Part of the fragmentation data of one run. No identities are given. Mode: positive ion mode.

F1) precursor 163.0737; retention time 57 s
51.0257 (39), 77.0391 (516), 102.9708 (41), 105.0329 (962), 163.0745 (999)

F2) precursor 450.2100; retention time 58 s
119.0851 (341), 135.0797 (42), 299.1149 (50), 349.0981 (64), 394.0933 (69), 405.1571 (61), 433.1767 (999), 450.2102 (330)

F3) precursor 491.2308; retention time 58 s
59.0633 (137), 365.1210 (9), 371.2178 (9), 377.2772 (35), 385.3497 (30), 403.3529 (27), 409.1855 (35), 428.2284 (6), 429.1694 (6), 431.2450 (16), 432.2229 (41), 437.3318 (19), 455.3429 (6), 455.3510 (16), 455.3745 (23), 473.2827 (13), 473.3487 (20), 473.3715 (48), 491.2337 (999)

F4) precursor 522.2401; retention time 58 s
337.0244 (65), 393.0850 (337), 449.1504 (999), 505.2220 (227), 522.2451 (305)

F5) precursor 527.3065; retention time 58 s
71.0604 (46), 88.1126 (35), 111.0913 (36), 249.1844 (38), 453.1841 (46), 467.1575 (47), 467.1920 (42), 471.1364 (859), 492.3611 (91), 492.3812 (54), 509.3398 (66), 510.2454 (44), 510.3901 (44), 525.6566 (89), 527.3120 (999)

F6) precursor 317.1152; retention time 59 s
254.2543 (26), 256.9598 (21), 264.2409 (74), 281.2461 (76), 282.2526 (474), 299.2552 (25), 300.2605 (273), 317.1165 (999)

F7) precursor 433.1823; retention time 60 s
119.0852 (306), 120.0888 (166), 135.0795 (119), 136.0831 (66), 281.1387 (57), 282.1404 (94), 415.2165 (45), 416.2167 (999), 433.1774 (73)

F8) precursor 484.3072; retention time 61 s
88.1125 (283), 133.0876 (29), 291.2298 (22), 327.2004 (70), 385.3414 (26), 389.3438 (72), 395.3254 (25), 403.3571 (285), 413.3386 (182), 421.3669 (43), 431.3504 (414), 449.3592 (325), 467.3705 (441), 484.3015 (999)

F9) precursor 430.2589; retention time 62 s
59.0624 (23), 88.0757 (27), 88.1129 (363), 105.0683 (20), 111.0416 (20), 119.0819 (50), 120.0882 (40), 133.0643 (333), 133.0998 (49), 147.1154 (29), 149.0976 (29), 163.1450 (33), 199.1128 (27), 207.1792 (23), 235.1310 (20), 251.1292 (318), 279.1236 (69), 281.2480 (24), 350.3278 (36), 357.1445 (69), 385.2031 (106), 395.1771 (72), 395.2772 (25), 395.3065 (25), 413.1927 (137), 413.2216 (100), 413.2960 (65), 430.2577 (999)

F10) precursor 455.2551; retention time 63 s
59.0622 (276), 334.9173 (12), 395.1400 (17), 395.1642 (15), 397.1995 (11), 419.2453 (15), 419.3436 (13), 455.2530 (999)

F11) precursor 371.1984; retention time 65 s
59.0625 (898), 145.1034 (40), 175.0153 (40), 185.1349 (64), 268.2673 (81), 289.1791 (59), 371.1971 (999)

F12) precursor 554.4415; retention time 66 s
161.1270 (41), 293.2529 (64), 373.2829 (72), 379.2834 (94), 389.3360 (106), 405.3021 (42), 409.2946 (119), 437.3781 (45), 465.3789 (46), 473.4088 (47), 481.1772 (86), 481.1880 (47), 483.3675 (47), 483.3916 (77), 495.1688 (137), 501.3571 (72), 501.3842 (175), 501.4062 (338), 519.4073 (999), 537.4150 (919), 554.4458 (551)

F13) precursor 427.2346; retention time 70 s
59.0613 (999), 88.1134 (189), 119.0845 (620), 133.0614 (199), 135.0790 (268), 149.0923 (70), 159.1201 (145), 260.1483 (93), 262.9857 (187), 277.1432 (72), 293.1474 (99), 324.3282 (104), 335.1860 (422), 344.9867 (267), 367.2156 (110), 383.1820 (169), 383.1937 (56), 391.3073 (399), 409.3315 (116)

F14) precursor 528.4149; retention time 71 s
88.1133 (54), 119.0852 (21), 133.0813 (32), 177.1123 (42), 313.2570 (23), 315.2363 (36), 345.2948 (32), 349.3152 (51), 351.2516 (34), 371.2266 (60), 387.2621 (93), 405.3725 (47), 433.3682 (24), 457.3625 (85), 475.3732 (124), 475.3966 (54), 493.3902 (344), 511.3913 (500), 528.4145 (999)

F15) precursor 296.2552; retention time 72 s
149.0230 (999), 205.0850 (183), 279.1592 (267), 296.2560 (59)

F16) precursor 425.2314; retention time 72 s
59.0623 (45), 99.0441 (93), 119.0870 (57), 133.0647 (999), 135.0826 (129), 141.0906 (143), 145.1025 (50), 157.1034 (52), 159.1153 (181), 177.1260 (60), 187.1149 (95), 231.0978 (53), 239.1505 (43), 291.1596 (565), 362.3314 (53), 372.2959 (54), 389.3125 (41), 389.3406 (82), 390.3090 (158), 408.3001 (70), 408.3329 (56), 425.2328 (829)

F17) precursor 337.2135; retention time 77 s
59.0623 (999), 133.0619 (57), 159.1187 (55), 279.0992 (43), 337.2138 (627)

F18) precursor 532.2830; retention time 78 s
104.1090 (29), 184.0718 (11), 319.2738 (6), 337.2845 (11), 415.2062 (9), 435.3719 (14), 452.3820 (6), 452.4052 (11), 471.2517 (7), 473.2072 (112), 476.2468 (7), 502.3416 (9), 503.3322 (17), 520.3398 (36), 521.3337 (19), 521.3598 (16), 522.3540 (5), 532.2780 (999)

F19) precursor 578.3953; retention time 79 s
184.0724 (123), 502.3275 (55), 520.3400 (999), 578.3920 (169)

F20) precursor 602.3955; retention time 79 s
184.0723 (92), 526.3298 (55), 544.3400 (999), 602.3879 (160)

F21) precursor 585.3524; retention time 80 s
59.0623 (40), 104.1091 (14), 105.1120 (5), 113.0943 (39), 133.0700 (16), 171.1485 (17), 171.1578 (7), 473.2698 (56), 523.2189 (8), 525.2386 (30), 526.2263 (115), 527.2881 (28), 554.3220 (8), 585.3530 (999)

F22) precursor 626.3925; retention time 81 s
184.0731 (82), 568.3373 (999), 626.3895 (127)

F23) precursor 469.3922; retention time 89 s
291.2336 (95), 309.2452 (39), 331.3366 (31), 349.1625 (121), 349.3478 (68), 367.3544 (72), 397.3431 (60), 415.3587 (587), 433.3669 (760), 451.3721 (78), 469.3876 (999)

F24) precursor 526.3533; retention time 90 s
59.0619 (11), 104.1066 (39), 131.0101 (12), 203.0054 (11), 279.2267 (13), 311.2330 (13), 337.2722 (16), 343.2758 (21), 385.2699 (58), 385.2961 (43), 423.2511 (23), 425.1451 (16), 425.1678 (35), 459.2471 (28), 459.2678 (20), 467.2739 (264), 472.3928 (16), 473.3663 (80), 475.2254 (33), 483.2293 (12), 483.2526 (21), 491.3908 (25), 508.2909 (21), 509.3831 (21), 518.2997 (17), 518.3270 (34), 526.3488 (999)

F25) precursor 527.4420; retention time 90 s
59.0640 (144), 86.0991 (25), 104.1067 (46), 113.0950 (28), 184.0684 (36), 219.1778 (29), 236.9825 (12), 240.1002 (40), 301.1421 (18), 313.2711 (48), 319.1927 (14), 338.2780 (19), 386.2777 (23), 419.1731 (22), 455.1829 (79), 467.2302 (33), 467.2440 (29), 468.2740 (110), 468.2907 (36), 469.2659 (23), 478.3334 (17), 491.3079 (18), 497.7768 (64), 497.8146 (35), 502.3327 (42), 509.2859 (18), 510.3822 (18), 527.4439 (999)

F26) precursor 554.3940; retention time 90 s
184.0728 (353), 496.3415 (999), 554.3906 (196)

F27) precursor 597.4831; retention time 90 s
59.0630 (117), 184.0666 (12), 184.0801 (25), 267.1646 (14), 301.1433 (15), 317.1208 (15), 318.1131 (36), 319.1124 (23), 319.1259 (15), 319.2318 (41), 437.1891 (24), 496.3178 (62), 496.3416 (266), 517.3472 (108), 524.1069 (46), 537.2218 (26), 552.3456 (13), 580.1541 (98), 580.1920 (48), 597.4835 (999)

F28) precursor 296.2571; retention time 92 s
149.0233 (999), 205.0865 (180), 279.1586 (239), 296.2571 (40)

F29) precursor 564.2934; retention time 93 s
119.0859 (282), 133.0639 (45), 279.1236 (92), 413.1989 (136), 534.2939 (47), 547.2720 (999), 564.2994 (529)

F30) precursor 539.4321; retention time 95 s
223.1679 (42), 307.2672 (43), 379.2889 (42), 391.3579 (101), 393.3741 (55), 467.3987 (77), 485.4032 (103), 486.4069 (73), 503.4120 (349), 504.4187 (144), 521.4207 (999), 522.4222 (93), 539.4359 (496)

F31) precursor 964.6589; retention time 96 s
459.2493 (72), 496.3357 (106), 518.3229 (999), 964.6573 (382)

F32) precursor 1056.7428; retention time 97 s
459.2534 (46), 518.3228 (999), 1056.7482 (760)

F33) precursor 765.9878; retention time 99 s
459.2492 (199), 518.3218 (999), 765.9860 (262)

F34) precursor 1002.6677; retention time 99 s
496.3399 (61), 518.3192 (37), 534.2996 (16), 754.9841 (9), 991.6768 (204), 992.6625 (13), 999.4388 (9), 1002.6577 (999)

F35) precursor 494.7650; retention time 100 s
88.1144 (130), 88.1213 (41), 183.0442 (146), 184.0733 (999), 229.0020 (253), 237.1794 (67), 265.2191 (53), 313.2560 (77), 353.2679 (41), 431.1841 (112), 434.2330 (68), 435.1650 (470), 436.1584 (45), 436.1766 (218), 458.3663 (46), 459.2733 (93), 472.7814 (70), 473.2723 (141), 476.3200 (189), 476.3675 (141), 477.2180 (393), 477.3728 (118), 478.3288 (402)

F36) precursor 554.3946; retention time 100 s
184.0733 (117), 478.3307 (76), 496.3411 (999), 554.3944 (140)

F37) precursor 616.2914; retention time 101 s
104.1051 (26), 262.0836 (31), 453.1801 (54), 459.2488 (106), 475.2213 (75), 500.2341 (28), 513.1893 (144), 518.3228 (425), 534.2960 (603), 556.2678 (38), 557.1684 (127), 616.2951 (999)

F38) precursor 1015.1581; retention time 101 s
459.2493 (260), 460.2516 (211), 496.3413 (54), 518.3215 (767), 519.3262 (748), 520.3292 (191), 1015.1619 (999)

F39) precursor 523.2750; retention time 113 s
104.1073 (236), 105.1110 (68), 124.9996 (51), 184.0732 (999), 185.0759 (307), 340.2937 (57), 505.3493 (612), 521.6970 (52)

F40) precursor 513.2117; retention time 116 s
457.1520 (999), 513.2134 (629)

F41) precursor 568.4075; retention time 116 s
184.0727 (164), 510.3571 (999), 568.4112 (155)

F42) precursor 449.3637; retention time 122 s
59.0629 (131), 59.0859 (16), 121.1038 (39), 305.2442 (110), 319.2624 (63), 385.3402 (21), 389.1989 (83), 389.3327 (111), 395.3280 (63), 403.3533 (249), 403.3785 (27), 413.3196 (28), 413.3419 (120), 431.3556 (387), 431.3813 (22), 449.3668 (999)

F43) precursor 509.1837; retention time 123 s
104.1084 (29), 129.0104 (16), 141.0713 (14), 159.0820 (40), 205.0457 (12), 211.0522 (12), 215.1406 (38), 223.0488 (114), 223.0712 (17), 241.0539 (18), 241.0725 (13), 321.0277 (36), 324.0364 (21), 335.1801 (26), 367.2845 (44), 368.2814 (22), 368.2974 (114), 379.0977 (22), 397.0523 (101), 433.2736 (24), 435.1647 (42), 436.1752 (48), 453.1262 (286), 492.2224 (151), 492.2572 (19), 492.3276 (32), 492.3443 (47), 509.1859 (999)

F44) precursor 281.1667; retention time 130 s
121.0255 (63), 122.0304 (47), 149.0225 (576), 150.0258 (855), 151.0275 (999), 206.0883 (75), 207.0911 (275), 281.1652 (301)

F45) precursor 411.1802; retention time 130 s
105.0701 (32), 133.0642 (532), 243.0931 (32), 277.1038 (34), 296.1797 (69), 304.6947 (25), 310.1674 (100), 351.2082 (46), 393.2615 (40), 411.1806 (999)

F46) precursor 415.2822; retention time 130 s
119.0864 (270), 135.0788 (25), 295.1933 (502), 313.2160 (24), 355.2174 (95), 415.2824 (999)

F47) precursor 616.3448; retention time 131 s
86.0731 (226), 86.0978 (78), 335.2162 (131), 337.2317 (72), 337.2416 (53), 338.2401 (149), 459.2412 (46), 498.1459 (160), 518.3175 (114), 556.2520 (51), 557.1683 (999), 558.3277 (220), 599.2844 (70)

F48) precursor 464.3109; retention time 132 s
88.1134 (21), 171.1376 (69), 173.0258 (7), 223.1688 (10), 292.2998 (169), 310.3112 (108), 317.1973 (7), 390.2786 (28), 411.3275 (17), 429.3213 (12), 429.3426 (12), 446.3077 (110), 447.3471 (26), 464.3149 (999)

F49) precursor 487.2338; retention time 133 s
151.0518 (22), 197.0086 (10), 217.1001 (112), 225.0690 (8), 235.1095 (191), 281.0706 (181), 427.2049 (15), 427.2392 (12), 431.1750 (13), 431.2087 (8), 443.3200 (9), 444.2614 (20), 487.2385 (999)

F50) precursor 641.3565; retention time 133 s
111.0919 (568), 153.1401 (30), 641.3617 (999)

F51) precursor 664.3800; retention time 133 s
105.0702 (37), 184.0741 (138), 295.1171 (53), 517.2193 (57), 517.2449 (72), 527.2893 (42), 527.3185 (36), 535.2393 (181), 563.3284 (56), 570.2296 (69), 591.2983 (48), 604.3348 (32), 620.4263 (39), 647.2125 (73), 647.3620 (805), 664.3872 (999)

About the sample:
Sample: run type: pooled QC
Data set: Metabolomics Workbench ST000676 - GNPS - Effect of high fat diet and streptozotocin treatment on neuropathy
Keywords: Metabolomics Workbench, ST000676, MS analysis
